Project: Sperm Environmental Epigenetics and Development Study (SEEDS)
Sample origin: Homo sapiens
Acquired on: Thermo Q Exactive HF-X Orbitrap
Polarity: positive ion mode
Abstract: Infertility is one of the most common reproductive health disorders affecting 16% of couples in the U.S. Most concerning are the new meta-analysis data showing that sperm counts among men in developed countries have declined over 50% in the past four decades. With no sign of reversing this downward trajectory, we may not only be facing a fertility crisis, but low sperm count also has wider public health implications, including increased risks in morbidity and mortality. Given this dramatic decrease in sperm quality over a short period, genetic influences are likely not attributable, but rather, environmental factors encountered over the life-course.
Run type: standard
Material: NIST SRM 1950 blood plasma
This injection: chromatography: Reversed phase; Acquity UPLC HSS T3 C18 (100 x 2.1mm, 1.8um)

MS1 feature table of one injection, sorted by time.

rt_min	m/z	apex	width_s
0.49	127.123	7.0e5	32
0.51	123.014	1.1e7	5
0.51	107.001	1.0e7	4
0.51	132.998	8.8e6	4
0.51	106.004	8.5e6	4
0.51	101.009	5.1e6	4
0.51	151.009	4.0e6	5
0.51	137.030	3.7e6	4
0.51	203.223	3.6e6	7
0.51	133.035	3.4e6	4
0.51	147.014	2.7e6	4
0.51	87.994	1.8e6	4
0.51	129.139	7.4e5	7
0.53	130.086	9.8e6	5
0.53	116.071	7.2e6	5
0.53	84.081	4.7e6	5
0.53	148.116	2.2e6	4
0.53	115.087	1.2e6	5
0.53	129.102	4.4e5	8
0.55	177.061	8.7e6	5
0.55	99.042	4.3e6	6
0.55	185.042	1.2e6	5
0.55	125.021	6.9e5	7
0.55	138.053	6.8e5	6
0.55	124.038	5.9e5	50
0.55	106.026	5.5e5	34
0.55	195.099	2.8e5	11
0.55	136.048	2.7e5	10
0.60	156.077	1.1e7	5
0.60	178.059	7.5e6	4
0.60	170.093	3.6e6	5
0.60	161.129	1.4e6	8
0.60	152.069	1.2e6	6
0.61	152.032	2.1e6	6
0.63	102.055	1.0e7	3
0.63	184.073	6.6e6	3
0.63	74.060	3.8e6	3
0.63	91.058	2.2e6	3
0.63	300.061	6.6e5	7
0.63	227.022	6.4e5	150
0.63	154.048	4.5e5	14
0.63	99.055	3.0e5	50
0.65	109.029	1.0e7	5
0.65	86.032	3.7e6	4
0.65	86.096	3.6e6	3
0.65	81.034	2.7e6	5
0.65	98.032	2.5e6	4
0.65	128.042	2.1e6	5
0.65	113.071	1.8e6	4
0.65	219.027	1.6e6	6
0.65	143.034	1.5e6	7
0.65	92.042	3.8e5	35
0.65	301.059	3.7e5	13
0.65	153.055	3.0e5	13
0.67	140.068	9.1e6	4
0.67	136.048	6.7e6	4
0.67	99.044	4.9e6	6
0.67	163.060	4.3e6	7
0.67	87.044	2.6e6	9
0.67	160.097	2.5e6	5
0.67	129.066	2.4e6	4
0.67	198.097	1.5e6	5
0.67	261.011	9.3e5	6
0.67	265.023	9.1e5	12
0.67	270.967	8.5e5	5
0.67	101.023	7.1e5	7
0.67	180.087	5.7e5	5
0.67	73.028	5.3e5	10
0.67	173.021	5.0e5	6
0.67	141.055	3.0e5	12
0.67	89.023	1.6e5	14
0.70	98.984	1.0e7	7
0.70	83.060	3.4e6	5
0.70	309.129	3.3e6	5
0.70	134.081	3.0e6	4
0.70	117.055	2.4e6	12
0.70	119.034	2.2e6	7
0.70	252.108	1.6e6	4
0.70	127.050	6.5e5	13
0.70	149.045	3.7e5	41
0.70	233.982	3.5e5	6
0.70	142.050	3.2e5	46
0.71	141.066	5.4e6	7
0.71	116.068	5.1e6	5
0.71	162.076	3.2e6	4
0.71	176.992	3.1e6	5
0.71	89.060	2.9e6	5
0.71	74.096	1.5e6	7
0.71	144.066	1.4e6	9
0.71	310.113	1.1e6	5
0.71	72.081	8.5e5	14
0.71	71.049	8.3e5	10
0.71	126.925	6.8e5	16
0.71	131.070	4.4e5	12
0.71	123.055	3.0e5	25
0.71	111.081	1.9e5	24
0.71	391.284	1.8e5	9
0.74	118.075	7.9e6	5
0.74	102.970	7.3e6	5
0.74	120.981	5.0e6	5
0.74	205.082	4.8e6	7
0.74	94.065	4.3e6	5
0.74	173.042	4.2e6	5
0.74	244.079	3.5e6	5
0.74	192.980	3.2e6	5
0.74	133.050	3.1e6	5
0.74	142.939	1.5e6	11
0.74	204.087	1.5e6	5
0.74	148.039	1.3e6	5
0.74	161.045	1.1e6	31
0.74	227.064	9.7e5	7
0.74	186.076	9.7e5	5
0.74	134.045	9.0e5	5
0.74	116.107	8.4e5	7
0.74	98.060	8.0e5	7
0.74	108.914	6.2e5	8
0.74	140.071	6.1e5	7
0.74	128.046	3.7e5	75
0.74	336.931	3.6e5	6
0.74	91.057	3.0e5	19
0.74	127.087	2.9e5	38
0.74	127.112	2.4e5	31
0.74	122.060	2.3e5	69
0.74	120.056	2.0e5	16
0.74	168.066	1.8e5	16
0.76	165.076	4.1e6	8
0.76	144.101	4.0e6	5
0.76	84.081	3.7e6	7
0.76	147.065	2.9e6	6
0.76	302.020	2.9e6	4
0.76	111.044	2.7e6	6
0.76	367.992	1.9e6	6
0.76	83.049	1.9e6	6
0.76	143.082	1.8e6	6
0.76	189.087	1.3e6	7
0.76	365.106	1.2e6	8
0.76	113.023	1.1e6	28
0.76	274.092	8.8e5	7
0.76	344.014	8.2e5	4
0.76	282.118	7.5e5	5
0.76	324.002	6.8e5	4
0.76	173.961	5.5e5	8
0.76	169.061	5.1e5	8
0.76	155.082	3.5e5	11
0.76	158.081	2.2e5	18
0.78	186.113	1.0e7	4
0.78	229.118	1.0e7	4
0.78	91.039	9.8e6	15
0.78	371.020	2.6e6	6
0.78	132.066	2.5e6	7
0.78	148.097	2.4e6	7
0.78	128.071	1.9e6	42
0.78	100.112	1.8e6	6
0.78	110.060	1.7e6	6
0.78	176.128	1.6e6	6
0.78	235.093	1.6e6	7
0.78	159.063	1.4e6	10
0.78	131.118	1.3e6	6
0.78	202.082	1.3e6	4
0.78	200.128	1.3e6	4
0.78	140.940	1.3e6	14
0.78	358.997	1.0e6	6
0.78	88.112	1.0e6	14
0.78	259.093	6.6e5	7
0.78	96.044	6.5e5	8
0.78	156.102	4.7e5	7
0.78	112.076	4.0e5	9
0.78	122.930	3.6e5	10
0.78	157.048	3.5e5	14
0.78	142.937	2.8e5	20
0.78	122.027	2.3e5	20
0.78	201.037	2.2e5	17
0.78	155.107	1.9e5	10
0.81	393.002	5.7e5	7
0.81	172.943	4.7e5	13
0.81	154.956	4.1e5	20
0.81	147.957	3.7e5	17
0.81	202.931	3.0e5	13
0.81	120.966	2.6e5	17
0.83	103.039	4.4e6	7
0.86	192.033	6.6e6	13
0.86	185.042	4.4e6	6
0.86	143.032	3.4e6	7
0.86	188.128	2.1e6	9
0.86	146.027	1.6e6	13
0.86	249.108	8.5e5	9
0.86	205.002	7.0e5	6
0.86	220.974	6.5e5	6
0.86	219.134	2.8e5	6
0.86	234.954	2.8e5	9
0.88	136.953	1.1e7	20
0.88	118.943	7.3e6	22
0.88	132.987	3.4e6	6
0.88	167.972	3.1e6	19
0.88	172.993	2.1e6	10
0.88	177.956	2.0e6	22
0.88	164.948	1.7e6	20
0.88	130.982	1.2e6	17
0.88	135.946	1.1e6	22
0.88	105.003	7.7e5	23
